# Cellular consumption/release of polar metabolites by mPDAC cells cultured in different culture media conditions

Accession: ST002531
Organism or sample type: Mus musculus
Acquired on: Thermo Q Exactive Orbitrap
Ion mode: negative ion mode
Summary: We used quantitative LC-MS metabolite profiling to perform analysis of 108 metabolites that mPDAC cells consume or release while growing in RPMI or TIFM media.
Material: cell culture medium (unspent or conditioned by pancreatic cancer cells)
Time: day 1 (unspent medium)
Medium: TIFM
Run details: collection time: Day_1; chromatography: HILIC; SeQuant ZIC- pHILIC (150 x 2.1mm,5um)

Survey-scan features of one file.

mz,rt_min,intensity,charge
162.044,7.65,1.1e5,-
129.020,7.65,4.6e4,-
75.009,7.65,3.4e4,-
212.061,7.65,3.4e4,-
215.058,7.65,2.7e4,-
145.057,7.65,2.2e4,-
79.157,7.65,2.0e4,-
76.971,7.67,2.2e5,-
277.966,7.67,6.8e4,-
368.018,7.67,3.2e4,-
81.046,7.67,2.1e4,-
228.934,7.69,5.5e4,-
159.468,7.69,2.9e4,-
139.977,7.69,2.4e4,-
195.161,7.69,2.4e4,-
151.020,7.71,7.3e4,-
117.070,7.71,2.9e4,-
141.925,7.71,2.8e4,-
120.333,7.71,2.7e4,-
166.959,7.73,6.4e4,-
285.088,7.73,4.3e4,-
91.031,7.73,3.9e4,-
80.966,7.73,3.7e4,-
137.992,7.73,3.4e4,-
114.935,7.73,3.0e4,-
164.985,7.73,2.5e4,-
198.956,7.75,1.4e5,-
249.105,7.75,3.9e4,-
115.005,7.75,3.2e4,-
398.876,7.75,3.0e4,-
103.016,7.75,2.0e4,-
358.883,7.77,3.5e4,-
250.953,7.77,3.2e4,-
166.995,7.77,2.8e4,-
167.059,7.77,2.7e4,-
553.738,7.77,2.1e4,-
376.894,7.77,2.1e4,-
412.095,7.77,2.0e4,-
152.024,7.79,2.0e5,-
122.969,7.79,5.6e4,-
213.002,7.79,4.3e4,-
232.952,7.79,3.9e4,-
280.071,7.79,3.6e4,-
325.044,7.79,3.5e4,-
323.033,7.79,3.4e4,-
230.954,7.79,3.3e4,-
220.938,7.79,3.2e4,-
199.002,7.79,2.6e4,-
290.022,7.79,2.4e4,-
90.972,7.79,2.3e4,-
168.052,7.79,2.1e4,-
173.010,7.81,6.1e4,-
298.916,7.81,6.0e4,-
340.129,7.81,2.9e4,-
128.998,7.81,2.4e4,-
108.021,7.81,2.1e4,-
324.994,7.83,2.6e5,1
151.021,7.83,1.4e5,-
137.988,7.83,1.3e5,-
151.022,7.83,1.1e5,-
389.161,7.83,5.8e4,1
151.036,7.83,4.8e4,-
173.058,7.83,4.4e4,-
256.034,7.83,3.5e4,-
384.961,7.83,3.0e4,-
235.010,7.83,3.0e4,-
284.270,7.83,2.3e4,-
662.408,7.83,2.1e4,-
208.936,7.85,1.9e5,-
105.001,7.85,9.0e4,-
276.533,7.85,3.4e4,-
242.963,7.85,2.6e4,-
289.108,7.85,2.3e4,-
474.846,7.85,2.3e4,-
668.198,7.85,2.2e4,-
84.012,7.87,4.2e4,-
184.970,7.87,3.8e4,-
150.019,7.87,2.9e4,-
362.061,7.87,2.9e4,-
200.097,7.87,2.8e4,-
206.952,7.87,2.3e4,-
288.911,7.87,2.2e4,-
236.955,7.89,5.6e4,-
162.962,7.89,4.2e4,-
333.137,7.89,3.7e4,-
156.007,7.89,2.7e4,-
297.920,7.89,2.0e4,-
94.990,7.91,4.4e4,-
120.050,7.91,3.7e4,-
197.960,7.91,3.7e4,-
194.941,7.91,3.0e4,-
140.920,7.91,2.7e4,-
130.052,7.91,2.3e4,-
355.069,7.93,5.5e4,-
282.087,7.93,5.2e4,-
155.948,7.93,2.9e4,-
199.956,7.93,2.2e4,-
187.099,7.95,2.1e5,1
187.063,7.95,2.8e4,-
76.971,7.97,2.5e5,-
288.024,7.97,1.1e5,-
293.040,7.97,4.3e4,-
114.052,7.97,2.8e4,-
511.998,7.97,2.7e4,-
209.936,7.97,2.4e4,-
124.008,7.97,2.3e4,-
138.068,7.99,3.8e4,-
180.099,7.99,3.4e4,-
302.675,7.99,2.4e4,-
87.046,7.99,2.3e4,-
227.131,7.99,2.0e4,-
416.010,8.01,1.2e5,-
340.029,8.01,7.4e4,-
77.015,8.01,5.8e4,-
415.013,8.01,3.0e4,-
173.047,8.01,2.9e4,-
94.973,8.01,2.6e4,-
338.189,8.01,2.6e4,-
301.128,8.03,1.1e5,-
290.140,8.03,6.0e4,-
276.014,8.03,5.7e4,-
78.919,8.03,5.3e4,-
120.068,8.03,3.8e4,-
124.003,8.03,2.9e4,-
143.073,8.03,2.9e4,-
164.076,8.05,1.8e5,-
276.160,8.05,1.7e5,-
118.070,8.05,9.9e4,-
304.018,8.05,5.0e4,-
230.988,8.07,2.1e5,-
74.024,8.07,1.3e5,-
321.177,8.07,7.2e4,-
293.178,8.07,6.2e4,-
242.043,8.09,8.3e4,-
323.050,8.09,4.2e4,-
91.041,8.09,4.1e4,-
425.126,8.11,2.4e5,-
157.085,8.11,1.7e5,-
424.130,8.11,1.4e5,-
343.134,8.11,1.1e5,-
553.733,8.11,1.0e5,-
271.335,8.11,5.8e4,-
224.243,8.11,5.4e4,-
92.471,8.11,5.3e4,-
523.386,8.11,5.0e4,-
125.903,8.11,4.0e4,-
150.205,8.11,3.9e4,-
74.224,8.11,3.2e4,-
236.006,8.13,2.4e5,-
417.141,8.13,1.3e5,-
159.469,8.13,1.3e5,-
138.972,8.13,1.1e5,-
312.163,8.13,9.4e4,-
865.167,8.13,8.6e4,-
140.073,8.13,7.9e4,-
484.230,8.13,7.8e4,-
91.950,8.13,7.3e4,-
242.105,8.13,5.8e4,-
115.972,8.13,5.5e4,-
99.419,8.13,5.3e4,-
206.214,8.13,5.0e4,-
244.967,8.13,4.9e4,-
108.137,8.13,4.6e4,-
502.107,8.13,4.5e4,-
76.040,8.13,4.5e4,-
211.733,8.13,4.3e4,-
74.214,8.13,4.1e4,-
72.690,8.13,2.5e4,-
238.004,8.15,2.3e5,-
118.042,8.15,1.7e5,-
240.062,8.15,1.6e5,-
123.049,8.15,1.4e5,-
183.969,8.15,8.6e4,-
294.402,8.15,8.4e4,-
262.051,8.15,8.3e4,-
184.063,8.15,8.1e4,-
159.531,8.15,7.7e4,-
222.052,8.15,7.6e4,-
753.670,8.15,7.3e4,-
311.171,8.15,6.6e4,-
241.096,8.15,6.5e4,-
250.852,8.15,5.9e4,-
264.923,8.15,5.8e4,-
160.553,8.15,5.5e4,-
128.692,8.15,5.0e4,-
261.087,8.15,5.0e4,-
668.161,8.15,4.9e4,-
237.872,8.15,4.8e4,-
98.828,8.15,4.8e4,-
94.774,8.15,4.6e4,-
107.594,8.15,4.5e4,-
86.021,8.15,4.5e4,-
113.226,8.15,4.5e4,-
146.692,8.15,4.4e4,-
318.149,8.15,4.4e4,-
287.176,8.15,4.2e4,-
85.251,8.15,4.1e4,-
90.447,8.15,4.1e4,-
97.989,8.15,4.0e4,-
96.133,8.15,3.8e4,-
89.206,8.15,3.6e4,-
74.024,8.17,2.3e5,-
80.289,8.17,2.0e5,-
159.472,8.17,1.7e5,-
191.021,8.17,1.6e5,-
154.072,8.17,1.1e5,-
132.031,8.17,1.0e5,-
285.123,8.17,8.8e4,-
350.363,8.17,6.9e4,-
117.930,8.17,6.8e4,-
269.089,8.17,6.8e4,-
159.411,8.17,6.7e4,-
216.295,8.17,6.6e4,-
523.371,8.17,6.6e4,-
189.078,8.17,6.5e4,-
232.615,8.17,6.4e4,-
89.044,8.17,6.1e4,-
97.521,8.17,5.9e4,-
162.539,8.17,5.9e4,-
384.524,8.17,5.8e4,-
345.181,8.17,5.8e4,-
92.470,8.17,5.7e4,-
469.732,8.17,5.6e4,-
136.086,8.17,5.6e4,-
662.390,8.17,5.5e4,-
271.321,8.17,5.5e4,-
184.704,8.17,5.5e4,-
165.021,8.17,5.5e4,-
80.040,8.17,5.4e4,-
205.875,8.17,5.2e4,-
436.951,8.17,5.0e4,-
109.795,8.17,5.0e4,-
121.884,8.17,4.9e4,-
98.821,8.17,4.6e4,-
104.413,8.17,4.5e4,-
74.221,8.17,4.3e4,-
98.814,8.17,4.2e4,-
81.553,8.17,4.2e4,-
98.799,8.17,3.9e4,-
88.799,8.17,3.9e4,-
74.844,8.17,3.7e4,-
121.235,8.17,3.5e4,-
102.876,8.17,3.5e4,-
75.477,8.17,3.3e4,-
399.130,8.19,2.6e5,-
136.053,8.19,2.4e5,-
218.054,8.19,2.0e5,-
394.213,8.19,2.0e5,-
198.036,8.19,1.6e5,-
154.063,8.19,1.6e5,-
477.242,8.19,1.4e5,-
188.095,8.19,1.3e5,-
359.137,8.19,1.2e5,-
273.103,8.19,1.0e5,-
191.053,8.19,9.2e4,-
238.130,8.19,8.5e4,-
662.403,8.19,8.1e4,-
350.357,8.19,7.3e4,-
147.031,8.19,7.1e4,-
541.271,8.19,6.8e4,-
335.149,8.19,6.6e4,-
360.118,8.19,6.1e4,-
256.744,8.19,5.6e4,-
245.159,8.19,5.4e4,-
144.137,8.19,5.4e4,-
340.995,8.19,5.3e4,-
218.072,8.19,5.2e4,-
197.527,8.19,5.0e4,-
93.007,8.19,4.7e4,-
168.752,8.19,4.1e4,-
90.031,8.19,4.0e4,-
71.795,8.19,4.0e4,-
74.220,8.19,4.0e4,-
79.106,8.19,3.9e4,-
133.015,8.19,3.9e4,-
78.090,8.19,3.7e4,-
87.592,8.19,3.7e4,-
256.238,8.19,3.6e4,-
81.197,8.19,3.4e4,-
74.200,8.19,3.3e4,-
88.770,8.19,3.0e4,-
157.086,8.21,2.0e5,-
282.036,8.21,1.0e5,-
159.414,8.21,8.9e4,-
423.932,8.21,7.6e4,-
131.036,8.21,6.3e4,-
115.004,8.21,5.7e4,-
115.603,8.21,5.6e4,-
188.418,8.21,5.3e4,-
257.005,8.21,5.1e4,-
179.058,8.21,5.1e4,-
463.612,8.21,5.0e4,-
130.846,8.21,4.6e4,-
138.036,8.21,4.5e4,-
149.316,8.21,4.4e4,-
74.237,8.21,4.3e4,-
86.409,8.21,4.2e4,-
165.602,8.21,4.1e4,-
312.352,8.21,4.1e4,-
119.947,8.21,4.1e4,-
201.636,8.21,4.0e4,-
262.058,8.21,3.6e4,-
72.690,8.21,3.4e4,-
321.205,8.23,1.2e5,-
261.054,8.23,1.0e5,-
321.093,8.23,1.0e5,-
259.050,8.23,7.8e4,-
173.091,8.23,5.8e4,-
221.008,8.23,5.6e4,-
189.098,8.23,5.4e4,-
506.358,8.23,4.4e4,-
73.602,8.23,3.5e4,-
262.107,8.25,2.6e5,-
202.050,8.25,8.7e4,-
381.119,8.25,8.3e4,-
282.002,8.25,6.0e4,-
163.114,8.25,5.7e4,-
193.050,8.25,5.1e4,-
108.030,8.25,5.0e4,-
265.150,8.25,4.8e4,-
129.057,8.25,3.9e4,-
329.088,8.25,3.6e4,-
94.971,8.25,3.5e4,-
502.108,8.27,5.9e4,-
115.980,8.27,4.4e4,-
104.004,8.27,3.4e4,-
328.166,8.27,3.3e4,-
85.200,8.27,3.1e4,-
128.998,8.27,2.5e4,-
503.104,8.29,1.1e5,-
159.474,8.29,8.5e4,-
225.073,8.29,5.4e4,-
284.027,8.29,3.6e4,-
301.905,8.29,3.1e4,-
294.405,8.29,2.8e4,-
181.102,8.29,2.6e4,-
495.118,8.31,8.3e4,-
129.040,8.31,3.2e4,-
395.751,8.31,2.3e4,-
138.028,8.31,2.0e4,-
227.080,8.33,2.6e5,-
384.167,8.33,5.6e4,-
215.094,8.33,4.1e4,-
258.003,8.33,4.0e4,-
304.983,8.35,7.9e4,-
286.973,8.35,4.0e4,-
234.057,8.35,3.7e4,-
276.014,8.37,1.0e5,-
415.014,8.37,6.0e4,-
94.972,8.37,3.1e4,-
133.993,8.37,3.0e4,-
170.084,8.37,2.7e4,-
166.027,8.37,2.6e4,-
432.013,8.37,2.0e4,-
416.010,8.39,2.1e5,1
354.035,8.39,1.3e5,-
511.998,8.39,3.9e4,-
493.987,8.39,3.6e4,-
164.037,8.39,2.9e4,-
278.987,8.41,8.5e4,-
294.024,8.41,5.0e4,-
397.999,8.41,1.9e4,-
195.908,8.43,1.5e5,1
215.058,8.43,3.5e4,-
302.675,8.43,2.8e4,-
211.099,8.43,2.3e4,-
141.925,8.43,2.0e4,-
159.068,8.45,4.0e4,-
143.073,8.45,2.5e4,-
157.125,8.45,2.3e4,-
77.015,8.47,5.5e4,-
141.018,8.47,4.5e4,-
172.966,8.47,3.6e4,-
130.052,8.47,3.0e4,-
144.032,8.47,2.0e4,-
101.025,8.49,2.2e5,-
137.988,8.49,5.4e4,-
196.905,8.49,5.0e4,-
129.020,8.49,4.8e4,-
362.061,8.49,3.0e4,-
225.001,8.49,2.8e4,-
160.099,8.49,2.8e4,-
343.066,8.49,2.4e4,-
138.058,8.49,1.9e4,-
411.093,8.51,9.3e4,-
211.051,8.51,7.0e4,-
155.948,8.51,5.3e4,-
118.993,8.51,4.7e4,-
185.008,8.51,4.3e4,-
156.945,8.51,3.8e4,-
85.030,8.51,2.8e4,-
349.727,8.51,2.2e4,-
238.110,8.51,2.2e4,-
115.922,8.51,2.1e4,-
167.059,8.51,1.9e4,-
115.005,8.53,3.6e4,-
143.036,8.53,3.3e4,-
344.130,8.53,3.3e4,-
91.031,8.53,3.0e4,-
302.003,8.53,2.6e4,-
